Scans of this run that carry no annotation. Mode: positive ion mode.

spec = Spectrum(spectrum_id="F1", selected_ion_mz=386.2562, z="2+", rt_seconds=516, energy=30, x=np.array([59.0497,67.9727,73.0289,80.0548,87.0442,89.0597,90.0633,97.4221,97.4283,102.0674,103.0753,133.0858,147.1016,165.0913,177.1123,221.1391,237.0760,243.1514,377.7443,378.2416,608.3766,772.3450]), rel_int=np.array([770,310,375,103,138,999,81,143,87,102,660,523,167,84,189,68,110,97,158,90,67,107]))

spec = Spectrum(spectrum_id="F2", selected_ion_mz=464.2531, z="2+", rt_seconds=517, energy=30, x=np.array([68.2066,73.0289,80.0546,87.0441,89.0598,97.4259,102.0676,103.0389,103.0754,109.0575,129.0545,131.0700,133.0858,147.0650,175.0965,177.1119,184.1018,199.1255,206.1152,221.1378,228.1282,235.1179]), rel_int=np.array([96,180,97,561,716,47,83,999,140,47,50,115,427,85,50,170,60,67,50,90,58,59]))

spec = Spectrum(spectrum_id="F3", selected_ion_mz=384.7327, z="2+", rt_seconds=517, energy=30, x=np.array([68.0698,73.0288,73.0652,80.0547,87.0441,89.0597,97.4236,101.0596,102.0676,124.0804,131.0701,133.0858,155.0986,177.1120,199.1250,205.1068,221.1383,243.1512,362.2219,362.7244,503.3055,547.3335]), rel_int=np.array([66,999,30,95,121,931,33,93,74,38,35,530,66,230,91,39,113,46,138,36,30,38]))

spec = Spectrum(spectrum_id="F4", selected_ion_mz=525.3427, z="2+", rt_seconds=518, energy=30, x=np.array([73.0289,73.0652,80.0548,87.0441,89.0597,90.0630,102.0675,103.0389,117.0910,131.0702,133.0858,175.0964,177.1120,199.1248,221.1382,243.1513,516.8307,517.3340,525.3483,987.5928,1004.6183,1005.6265]), rel_int=np.array([68,35,39,298,999,46,38,128,37,58,567,44,198,37,94,34,130,48,65,72,181,79]))

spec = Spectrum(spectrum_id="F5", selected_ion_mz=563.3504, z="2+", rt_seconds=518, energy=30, x=np.array([80.0547,87.0441,89.0597,102.0675,113.0596,117.0909,124.0807,131.0700,133.0858,175.0963,177.1120,221.1386,228.6442,229.6525,250.6570,272.6694,273.6777,283.1771,536.8304,545.8296,546.3343,563.3517]), rel_int=np.array([85,999,730,38,60,41,48,95,502,42,200,59,55,48,83,54,58,38,44,104,76,88]))

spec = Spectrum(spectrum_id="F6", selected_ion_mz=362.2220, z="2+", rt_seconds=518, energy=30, x=np.array([58.0419,59.0497,73.0289,73.0651,80.0547,87.0442,89.0597,90.0632,97.4220,102.0676,107.0702,117.0910,124.0806,131.0701,133.0858,146.0938,155.0988,164.1044,177.1119,199.1254,221.1387,283.1745]), rel_int=np.array([50,91,329,22,131,95,999,44,66,118,21,22,69,29,520,51,93,26,247,84,74,29]))

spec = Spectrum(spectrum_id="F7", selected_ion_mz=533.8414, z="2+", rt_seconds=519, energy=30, x=np.array([74.0321,80.0547,87.0442,89.0597,90.0631,102.0675,124.0807,131.0703,133.0858,134.0894,177.1121,199.1247,221.1384,229.6516,243.1521,251.6646,265.1647,494.3015,502.8138,503.3171,524.8264,525.3293]), rel_int=np.array([56,87,169,999,48,87,54,39,600,60,197,57,111,67,54,40,41,59,103,42,60,49]))

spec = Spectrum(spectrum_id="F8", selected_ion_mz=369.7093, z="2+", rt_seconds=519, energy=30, x=np.array([59.0498,73.0288,73.0652,87.0442,89.0598,102.0677,103.0390,103.0751,117.0909,133.0858,155.0991,177.1119,193.0497,199.1251,206.1147,221.1384,228.1283,237.0746,250.1412,265.1644,281.1018,347.1992]), rel_int=np.array([126,999,29,235,625,43,252,41,47,333,35,134,95,60,38,63,41,44,34,30,39,41]))

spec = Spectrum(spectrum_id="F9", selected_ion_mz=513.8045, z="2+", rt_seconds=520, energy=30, x=np.array([73.0290,87.0442,89.0598,90.0631,97.4239,99.5598,133.0858,166.0900,177.1125,188.1030,210.1163,232.1293,254.1428,504.8188,505.2927,505.7945,513.8074,701.3895,745.4196,789.4420,833.4706,877.4973]), rel_int=np.array([75,152,999,71,92,85,611,115,226,103,89,121,93,66,299,100,83,113,161,190,122,96]))

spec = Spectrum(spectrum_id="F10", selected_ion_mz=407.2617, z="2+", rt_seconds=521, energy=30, x=np.array([59.0497,67.9185,73.0289,87.0443,89.0598,91.1896,97.4219,103.0754,133.0856,137.0595,177.1119,188.2609,219.0651,221.1377,285.1110,327.1220,345.1339,355.1187,362.2213,373.1272,768.4600,772.2227]), rel_int=np.array([123,332,999,149,822,50,134,99,457,103,149,51,53,103,62,94,48,245,55,170,107,49]))

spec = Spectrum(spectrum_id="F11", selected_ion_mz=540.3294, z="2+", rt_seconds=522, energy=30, x=np.array([80.0546,87.0442,89.0597,102.0674,103.0390,124.0803,131.0703,133.0858,147.0650,177.1124,191.0913,199.1256,221.1382,229.6513,251.6643,501.2955,509.8043,514.2974,522.8113,523.3048,531.8161,540.3326]), rel_int=np.array([90,569,999,69,686,61,111,699,108,231,69,54,128,99,74,58,60,59,118,66,77,55]))

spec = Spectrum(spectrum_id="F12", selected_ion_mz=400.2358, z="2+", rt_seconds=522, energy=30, x=np.array([59.0497,68.4365,73.0288,87.0441,89.0597,103.0389,103.0754,109.0574,129.0545,131.0702,133.0858,147.0654,153.0835,177.1122,205.1075,221.1383,251.0552,360.2074,360.7073,369.2116,382.7173,383.2191]), rel_int=np.array([187,51,999,376,609,380,121,49,66,59,300,45,41,96,52,58,110,151,40,77,178,68]))

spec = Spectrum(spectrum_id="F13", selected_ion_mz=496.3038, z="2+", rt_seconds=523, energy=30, x=np.array([73.0289,80.0547,87.0441,89.0597,90.0631,102.0675,103.0389,103.0751,104.0422,124.0810,131.0700,133.0858,147.0651,177.1121,191.0912,221.1389,236.6413,243.1518,251.6653,479.2767,487.7913,488.2929]), rel_int=np.array([117,95,390,999,56,83,824,68,58,77,96,585,82,191,52,100,54,93,53,50,177,87]))

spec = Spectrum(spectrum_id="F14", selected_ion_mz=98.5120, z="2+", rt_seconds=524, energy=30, x=np.array([55.0549,57.0340,57.9354,58.0660,61.0024,70.0656,70.4882,72.9376,78.5817,79.0547,81.0701,87.0042,88.0042,104.8737,109.3966,113.9636,131.9740,155.7718]), rel_int=np.array([118,70,104,71,65,88,87,145,62,319,999,210,96,63,69,181,135,61]))

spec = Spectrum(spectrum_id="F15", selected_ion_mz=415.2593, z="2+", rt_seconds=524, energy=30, x=np.array([58.0419,68.5480,73.0289,80.0549,87.0441,89.0598,101.0597,102.0679,124.0807,133.0859,146.0936,155.0989,177.1121,199.1256,205.1071,221.1385,243.1513,384.2356,384.7379,392.7480,393.2482,406.7464]), rel_int=np.array([31,41,999,72,127,967,46,85,32,518,37,43,196,65,42,104,48,303,108,122,48,51]))

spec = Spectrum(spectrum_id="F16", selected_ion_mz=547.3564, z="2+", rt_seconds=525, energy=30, x=np.array([80.0547,87.0442,89.0598,90.0633,102.0676,103.0389,117.0910,131.0704,133.0859,134.0891,175.0966,177.1123,199.1253,221.1389,243.1519,538.8422,539.3450,547.3546,900.5690,1031.6196,1048.6449,1049.6494]), rel_int=np.array([44,282,999,35,35,126,35,59,585,26,28,212,37,97,28,119,50,80,26,57,122,69]))

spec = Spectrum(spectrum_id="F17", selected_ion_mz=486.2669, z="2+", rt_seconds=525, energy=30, x=np.array([73.0289,80.0548,87.0442,89.0598,102.0675,103.0390,103.0752,109.0574,131.0704,133.0858,147.0651,168.0656,175.0969,177.1124,191.0915,199.1261,206.1149,221.1382,228.1286,235.1176,345.1463,349.1391]), rel_int=np.array([201,103,644,730,90,999,127,76,116,437,116,92,88,216,72,87,73,72,56,68,88,196]))

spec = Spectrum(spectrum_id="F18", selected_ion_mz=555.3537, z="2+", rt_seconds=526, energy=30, x=np.array([80.0547,87.0441,89.0597,102.0676,103.0388,124.0808,131.0699,133.0858,177.1121,199.1251,221.1386,229.6517,243.1517,251.6652,265.1644,273.6779,516.3139,524.8281,525.3278,538.3251,546.8396,547.3428]), rel_int=np.array([93,217,999,81,38,59,52,677,266,72,155,73,65,78,57,51,83,164,52,42,105,48]))

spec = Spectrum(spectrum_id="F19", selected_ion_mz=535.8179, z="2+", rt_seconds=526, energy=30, x=np.array([87.0441,89.0597,90.0630,99.5597,133.0858,134.0892,166.0899,177.1123,188.1033,210.1167,232.1292,254.1425,526.8290,527.3040,527.8085,535.8187,701.3953,745.4188,789.4462,833.4719,877.4955,921.5206]), rel_int=np.array([162,999,90,95,648,98,75,194,85,110,121,92,93,209,79,134,116,112,201,120,125,88]))

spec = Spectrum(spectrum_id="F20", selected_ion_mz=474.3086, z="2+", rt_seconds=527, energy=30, x=np.array([73.0289,80.0547,87.0442,89.0598,102.0675,124.0806,133.0860,149.0233,155.0992,177.1121,193.0497,199.1249,221.1386,229.6516,237.0759,243.1519,251.6651,428.2623,428.7643,436.7753,457.2836,465.7941]), rel_int=np.array([180,124,151,929,142,88,521,70,60,218,447,86,174,85,999,116,54,68,49,55,58,87]))

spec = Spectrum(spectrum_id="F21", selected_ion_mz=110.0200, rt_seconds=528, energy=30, x=np.array([51.6243,52.4203,61.5902,63.0629,83.8727,97.4213,97.4281]), rel_int=np.array([238,249,227,248,227,999,555]))

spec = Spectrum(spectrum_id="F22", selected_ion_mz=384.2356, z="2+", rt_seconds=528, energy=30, x=np.array([58.0419,59.0498,67.8634,73.0289,73.0655,80.0548,87.0442,89.0598,90.0631,102.0675,103.0389,107.0704,124.0807,131.0700,133.0859,134.0891,146.0938,155.0991,164.1045,177.1121,199.1254,221.1382]), rel_int=np.array([59,45,46,306,35,172,130,999,44,123,25,27,86,30,572,26,28,86,48,225,118,106]))

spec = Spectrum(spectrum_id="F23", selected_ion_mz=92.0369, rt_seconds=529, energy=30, x=np.array([52.0188,67.8832,89.0021]), rel_int=np.array([373,999,275]))

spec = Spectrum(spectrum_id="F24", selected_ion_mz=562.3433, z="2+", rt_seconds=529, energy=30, x=np.array([80.0547,87.0442,89.0598,97.4225,102.0676,103.0389,103.0753,131.0702,133.0859,147.0652,177.1117,191.0916,221.1385,229.6520,243.1524,251.6645,531.8170,536.3098,544.8296,545.3228,553.8314,562.3445]), rel_int=np.array([77,547,999,72,73,742,72,118,594,125,211,89,100,113,68,66,75,75,123,106,120,174]))

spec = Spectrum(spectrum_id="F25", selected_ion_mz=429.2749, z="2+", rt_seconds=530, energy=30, x=np.array([73.0289,73.0654,80.0548,87.0441,89.0598,101.0596,103.0756,117.0545,119.0846,131.0698,133.0859,177.1125,199.1247,205.1068,221.1388,243.1515,527.3751,662.5829,755.9338,795.4507,812.4869,813.4902]), rel_int=np.array([999,52,37,148,731,66,56,35,28,30,407,164,35,80,52,49,29,31,34,76,253,86]))

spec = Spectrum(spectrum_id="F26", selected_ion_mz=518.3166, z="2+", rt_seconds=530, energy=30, x=np.array([73.0289,80.0549,87.0442,89.0598,97.4254,102.0677,103.0390,103.0755,104.0425,131.0703,133.0860,134.0894,147.0653,177.1120,207.6384,221.1384,229.6520,235.1177,501.2896,509.8041,510.3066,518.3170]), rel_int=np.array([131,94,394,999,46,75,857,82,44,100,628,47,84,184,44,101,59,47,50,145,72,76]))

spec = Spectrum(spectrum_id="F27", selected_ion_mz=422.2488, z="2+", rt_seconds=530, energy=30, x=np.array([59.0497,73.0289,73.0655,87.0442,89.0598,103.0390,103.0755,109.0571,129.0549,131.0706,133.0859,133.0952,147.0652,147.1020,177.1123,205.1074,221.1390,382.2207,390.7309,391.2264,404.7296,405.2311]), rel_int=np.array([166,999,41,393,769,374,157,50,52,99,298,38,57,49,163,68,92,78,46,70,164,83]))

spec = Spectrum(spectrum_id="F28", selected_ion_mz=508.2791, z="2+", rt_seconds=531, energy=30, x=np.array([73.0289,80.0549,87.0442,89.0598,97.4251,102.0672,103.0389,103.0754,109.0573,124.0809,129.0550,131.0705,133.0858,147.0649,175.0966,177.1123,191.0915,199.1252,206.1150,221.1391,235.1175,250.1409]), rel_int=np.array([181,99,655,897,84,89,999,123,63,59,78,72,528,134,67,228,83,86,59,99,51,68]))

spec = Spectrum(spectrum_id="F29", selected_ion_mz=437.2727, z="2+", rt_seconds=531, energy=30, x=np.array([67.8626,73.0288,73.0653,74.0322,80.0548,87.0440,89.0597,97.4260,102.0676,133.0858,155.0988,177.1120,199.1245,205.1079,221.1388,243.1510,384.2353,406.2484,406.7515,414.7622,415.2624,428.7614]), rel_int=np.array([182,999,41,42,80,146,868,85,86,549,62,210,49,53,112,66,70,194,56,96,49,62]))

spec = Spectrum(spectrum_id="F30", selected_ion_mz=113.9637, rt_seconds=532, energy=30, x=np.array([68.4484,68.4521,97.4253,98.2237]), rel_int=np.array([689,874,999,473]))

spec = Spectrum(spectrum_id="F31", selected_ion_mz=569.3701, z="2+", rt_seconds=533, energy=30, x=np.array([80.0548,87.0441,89.0598,90.0630,102.0675,103.0390,117.0911,131.0703,133.0858,134.0893,175.0964,177.1120,199.1250,221.1387,243.1518,283.1744,560.8569,561.3578,569.3737,1075.6530,1092.6740,1093.6671]), rel_int=np.array([57,262,999,34,50,104,43,64,647,29,38,241,47,104,47,32,113,45,80,29,110,40]))

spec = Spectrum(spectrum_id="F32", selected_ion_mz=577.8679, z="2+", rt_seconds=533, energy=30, x=np.array([80.0548,87.0442,89.0598,90.0630,102.0675,124.0805,131.0702,133.0859,134.0891,155.0990,177.1121,199.1255,207.6387,221.1385,229.6515,243.1516,251.6646,546.8396,560.3422,568.8532,569.3553,577.8702]), rel_int=np.array([87,196,999,51,85,65,36,619,40,33,240,46,36,107,59,55,64,41,35,123,97,51]))

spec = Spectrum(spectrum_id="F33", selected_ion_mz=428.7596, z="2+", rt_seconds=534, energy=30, x=np.array([73.0289,73.0652,74.0323,80.0547,87.0442,89.0598,101.0598,102.0675,103.0389,117.0907,124.0806,131.0702,133.0858,155.0988,177.1122,199.1249,205.1073,221.1387,243.1519,265.1640,406.2483,406.7496]), rel_int=np.array([999,54,29,102,150,923,111,64,42,32,34,46,502,50,232,111,44,98,52,31,90,45]))

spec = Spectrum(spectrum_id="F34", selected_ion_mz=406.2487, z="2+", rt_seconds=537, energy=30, x=np.array([58.0419,59.0498,67.8073,67.8114,73.0289,73.0655,80.0548,87.0442,89.0598,97.4256,102.0676,103.0391,124.0808,133.0859,134.0895,155.0993,164.1049,177.1121,199.1254,221.1384,243.1515,282.1327]), rel_int=np.array([78,42,41,42,391,39,183,152,999,43,126,54,84,573,29,84,43,270,119,109,28,28]))

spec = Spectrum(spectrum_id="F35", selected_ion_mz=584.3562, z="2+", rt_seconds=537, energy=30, x=np.array([87.0442,89.0598,102.0676,103.0390,117.0911,124.0809,131.0703,133.0860,147.0655,177.1122,191.0914,199.1254,221.1383,229.6525,243.1514,251.6645,273.6775,566.8384,567.3362,575.8442,576.3472,584.3589]), rel_int=np.array([445,999,84,645,48,64,129,680,127,205,70,63,121,75,54,80,65,114,63,93,56,170]))

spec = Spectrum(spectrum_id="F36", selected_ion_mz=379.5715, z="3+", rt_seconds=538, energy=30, x=np.array([80.0547,87.0442,89.0597,90.0630,102.0675,124.0807,131.0702,133.0859,134.0893,146.0939,155.0988,164.1044,166.0863,175.6125,177.1122,177.6132,178.1158,199.1255,221.1386,283.1745,303.1345,503.3046]), rel_int=np.array([250,131,999,37,185,143,33,781,33,79,91,66,33,31,373,34,33,122,130,35,32,36]))

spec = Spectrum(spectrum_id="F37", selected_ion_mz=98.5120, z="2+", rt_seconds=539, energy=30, x=np.array([52.8482,55.0188,55.0549,57.0705,57.9356,67.7959,69.3395,70.0656,72.9378,79.0545,81.0702,87.0043,88.5359,96.0091,98.5119,113.9640,116.9951,131.9746,179.2412]), rel_int=np.array([55,59,113,54,103,509,58,88,135,348,999,259,56,79,78,140,69,55,72]))

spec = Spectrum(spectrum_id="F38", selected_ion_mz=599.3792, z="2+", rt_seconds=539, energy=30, x=np.array([87.0441,89.0598,102.0674,117.0909,124.0806,131.0703,133.0858,177.1121,199.1255,207.6392,221.1385,229.6517,243.1520,251.6647,265.1640,273.6777,560.3408,568.8540,569.3548,590.8674,591.3683,599.3828]), rel_int=np.array([224,999,82,43,58,63,724,258,59,50,152,97,64,84,40,67,59,126,62,133,53,95]))

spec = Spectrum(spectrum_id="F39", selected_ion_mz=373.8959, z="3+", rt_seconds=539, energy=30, x=np.array([80.0547,80.5565,87.0441,89.0598,90.0631,97.4232,102.0675,102.5691,111.0730,124.0808,131.0703,133.0859,134.0890,146.0939,155.0990,164.1044,166.6071,177.1121,199.1256,221.1380,239.1494,283.1751]), rel_int=np.array([266,29,125,999,51,44,286,44,32,177,30,761,34,68,90,54,30,336,84,57,32,46]))

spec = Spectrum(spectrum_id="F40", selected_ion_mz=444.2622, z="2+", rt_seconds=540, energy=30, x=np.array([73.0289,73.0652,80.0548,87.0441,89.0598,103.0389,103.0753,109.0573,129.0546,131.0701,133.0859,147.0651,147.1015,177.1120,205.1073,221.1382,243.6507,404.2326,413.2388,426.7438,427.2437,444.2589]), rel_int=np.array([999,52,39,433,679,370,211,44,45,77,355,52,71,142,51,50,39,57,70,183,69,55]))

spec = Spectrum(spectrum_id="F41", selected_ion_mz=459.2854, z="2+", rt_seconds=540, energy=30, x=np.array([73.0289,80.0548,87.0443,89.0598,90.0633,97.4251,102.0676,133.0860,177.1122,180.1019,199.1251,221.1387,229.6518,243.1526,303.1710,334.1395,428.2619,428.7627,436.7747,437.2759,450.7717,459.2823]), rel_int=np.array([999,98,137,979,42,125,82,543,225,219,51,107,65,60,176,160,205,89,156,58,55,45]))

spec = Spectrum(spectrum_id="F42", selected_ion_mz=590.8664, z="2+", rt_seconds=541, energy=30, x=np.array([87.0442,89.0598,90.0631,101.0597,102.0676,103.0390,117.0911,124.0808,131.0703,133.0859,134.0890,155.0993,175.0971,177.1123,199.1252,207.6387,221.1387,229.6519,243.1519,251.6639,265.1642,283.1756]), rel_int=np.array([264,999,37,34,75,119,45,52,58,705,30,43,35,259,80,49,163,52,55,33,43,33]))

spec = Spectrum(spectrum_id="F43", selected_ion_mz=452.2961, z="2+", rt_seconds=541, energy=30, x=np.array([73.0289,73.0653,80.0548,87.0442,89.0598,90.0629,102.0676,103.0753,130.0501,133.0859,147.1012,177.1114,192.6337,199.1260,214.6459,221.1384,229.6518,258.6732,265.1643,327.1004,443.7840,444.2846]), rel_int=np.array([400,83,46,153,999,62,43,576,71,542,213,162,43,49,61,86,46,55,53,60,197,102]))

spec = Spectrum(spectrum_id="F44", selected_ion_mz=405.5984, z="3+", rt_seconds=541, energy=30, x=np.array([87.0441,89.0597,97.4234,102.0675,124.0806,131.0707,133.0858,146.0941,155.0993,177.1120,199.1253,221.1388,229.6522,243.1512,265.1655,283.1747,388.5726,394.2469,394.5800,503.3061,547.3351,591.3619]), rel_int=np.array([197,999,46,158,134,47,878,50,131,472,249,300,46,125,48,53,58,109,67,54,60,49]))

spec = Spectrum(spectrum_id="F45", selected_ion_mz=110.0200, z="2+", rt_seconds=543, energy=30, x=np.array([54.1826,55.3951,67.7747,78.9818,97.4235,98.2548,116.8136,122.1942,125.2066,135.2910,154.0251]), rel_int=np.array([114,133,999,122,563,124,142,123,122,121,144]))

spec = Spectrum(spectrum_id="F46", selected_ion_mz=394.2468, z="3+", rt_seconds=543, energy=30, x=np.array([87.0442,89.0598,90.0632,97.4258,102.0676,102.5695,117.0909,124.0809,133.0860,134.0893,146.0938,155.0993,164.1045,168.1072,177.1124,197.6254,199.1253,221.1389,243.1518,265.1653,283.1771,459.2807]), rel_int=np.array([135,999,39,27,180,26,27,129,768,33,50,142,32,27,385,26,101,166,40,40,49,27]))

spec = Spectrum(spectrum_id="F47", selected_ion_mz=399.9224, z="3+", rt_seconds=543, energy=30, x=np.array([87.0443,89.0598,90.0632,102.0677,124.0807,133.0860,134.0896,146.0935,155.0993,164.1047,177.1123,199.1254,199.6269,221.1389,229.6526,243.1522,265.1654,283.1760,459.2815,503.3067,547.3325,591.3599]), rel_int=np.array([184,999,47,202,136,848,46,50,108,53,419,186,37,287,37,80,40,54,40,41,36,39]))

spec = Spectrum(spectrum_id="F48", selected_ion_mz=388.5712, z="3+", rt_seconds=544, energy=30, x=np.array([87.0442,89.0598,90.0631,102.0675,102.5691,107.0703,111.0728,124.0807,131.0701,133.0859,134.0893,146.0938,155.0992,159.1018,164.1044,168.1068,175.0964,177.1121,199.1252,221.1386,283.1754,327.2020]), rel_int=np.array([155,999,40,247,23,26,23,119,30,732,27,70,111,21,47,22,21,332,77,91,52,21]))

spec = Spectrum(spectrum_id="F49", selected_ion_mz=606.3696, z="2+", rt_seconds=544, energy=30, x=np.array([87.0442,89.0598,102.0676,103.0389,117.0910,131.0702,133.0858,147.0652,177.1122,191.0918,199.1253,221.1384,229.6520,236.6414,243.1509,251.6651,258.6541,273.6777,588.8509,589.3519,597.8567,606.3700]), rel_int=np.array([509,999,59,717,59,127,750,132,266,78,70,105,90,56,58,96,57,76,188,101,139,275]))

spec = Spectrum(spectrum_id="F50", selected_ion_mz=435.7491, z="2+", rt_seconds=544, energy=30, x=np.array([73.0289,73.0653,80.0547,87.0442,89.0598,102.0677,103.0390,103.0754,117.0911,131.0704,133.0860,147.0656,155.0995,175.0602,175.0967,177.1120,191.0912,199.1256,205.1072,219.0879,221.1382,413.2405]), rel_int=np.array([999,25,61,244,754,67,325,39,35,54,361,37,31,35,34,148,33,52,34,26,83,29]))

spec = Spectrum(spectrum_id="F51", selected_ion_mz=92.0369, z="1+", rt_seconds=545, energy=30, x=np.array([51.7639,52.0190,53.5747,58.3734,66.1127,67.7743,73.2200,89.0021]), rel_int=np.array([98,317,120,117,120,999,113,253]))

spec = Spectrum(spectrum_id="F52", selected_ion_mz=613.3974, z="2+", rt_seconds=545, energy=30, x=np.array([86.0600,87.0442,89.0598,90.0631,102.0674,103.0390,117.0908,131.0702,133.0859,134.0894,175.0961,177.1121,199.1254,221.1386,229.6522,243.1510,283.1749,604.8817,605.3834,613.3983,1180.7253,1181.7412]), rel_int=np.array([47,272,999,36,58,131,55,67,703,40,52,247,66,146,42,55,38,137,38,183,97,47]))

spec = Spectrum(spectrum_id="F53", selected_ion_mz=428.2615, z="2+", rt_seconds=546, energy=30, x=np.array([73.0289,73.0653,80.0547,87.0441,89.0598,90.0629,102.0675,103.0390,107.0702,111.0727,124.0807,131.0703,133.0858,134.0886,146.0933,155.0990,164.1042,177.1121,199.1253,199.6268,221.1387,243.1522]), rel_int=np.array([370,41,158,202,999,37,154,55,34,24,69,44,569,28,34,86,35,320,119,21,124,36]))

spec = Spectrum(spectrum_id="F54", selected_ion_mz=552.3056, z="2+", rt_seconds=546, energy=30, x=np.array([80.0548,87.0442,89.0598,102.0676,103.0390,103.0755,109.0573,117.0910,124.0808,131.0702,133.0859,147.0652,175.0967,177.1120,191.0919,193.0499,199.1257,206.1150,221.1381,235.1176,237.0749,239.0819]), rel_int=np.array([88,465,686,106,999,100,54,48,59,102,426,106,67,173,73,52,74,50,109,71,79,54]))

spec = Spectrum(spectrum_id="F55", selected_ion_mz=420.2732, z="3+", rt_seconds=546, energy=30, x=np.array([87.0442,89.0598,102.0676,103.0388,124.0808,131.0705,133.0859,146.0938,155.0989,164.1048,177.1121,199.1252,221.1384,221.6401,229.6523,243.1515,251.6646,265.1646,408.9227,409.2560,503.3097,547.3314]), rel_int=np.array([204,999,202,57,119,40,856,78,95,43,405,167,223,40,51,78,57,62,75,64,38,56]))

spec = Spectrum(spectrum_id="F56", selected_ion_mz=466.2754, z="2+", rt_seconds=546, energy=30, x=np.array([73.0289,73.0654,80.0546,87.0441,89.0597,103.0390,103.0752,124.0760,131.0703,133.0859,147.0654,177.1119,180.1018,199.1254,205.1070,221.1379,243.6497,303.1708,435.2549,443.7666,448.7557,449.2592]), rel_int=np.array([999,62,53,351,690,320,185,52,60,402,72,140,380,52,61,92,48,270,51,67,139,60]))

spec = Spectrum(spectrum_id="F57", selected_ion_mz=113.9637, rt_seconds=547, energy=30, x=np.array([57.8577,68.0862,72.5313,97.4244]), rel_int=np.array([136,999,152,601]))

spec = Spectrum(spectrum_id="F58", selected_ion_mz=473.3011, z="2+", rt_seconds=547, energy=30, x=np.array([67.7850,73.0289,73.0654,80.0548,86.0967,87.0441,89.0598,90.0632,97.4249,102.0679,103.0390,103.0754,131.0703,133.0859,147.1018,177.1118,199.1245,205.1071,221.1385,465.7954,900.5414,901.5392]), rel_int=np.array([220,986,69,76,46,219,999,54,121,48,58,183,59,592,45,252,60,74,108,70,179,65]))

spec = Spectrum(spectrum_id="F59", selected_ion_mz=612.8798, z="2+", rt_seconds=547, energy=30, x=np.array([87.0442,89.0598,102.0677,103.0391,117.0911,124.0805,131.0703,133.0859,134.0892,155.0994,177.1122,199.1253,207.6390,221.1389,229.6515,243.1515,251.6652,265.1647,273.6777,283.1763,353.2161,612.8831]), rel_int=np.array([251,999,83,93,38,45,60,717,31,47,309,85,49,184,57,64,51,35,32,33,30,29]))

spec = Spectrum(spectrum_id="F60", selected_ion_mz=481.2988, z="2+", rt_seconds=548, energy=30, x=np.array([68.1372,73.0289,73.0653,80.0547,87.0442,89.0598,90.0633,102.0677,133.0860,177.1123,199.1254,205.1075,207.6380,221.1389,229.6514,243.1514,283.1755,450.2754,450.7747,458.7889,459.2877,472.7869]), rel_int=np.array([59,999,33,73,129,799,40,66,469,150,44,65,30,103,55,48,40,98,57,120,51,47]))

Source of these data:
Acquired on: Thermo Scientific Q Exactive Plus
MassIVE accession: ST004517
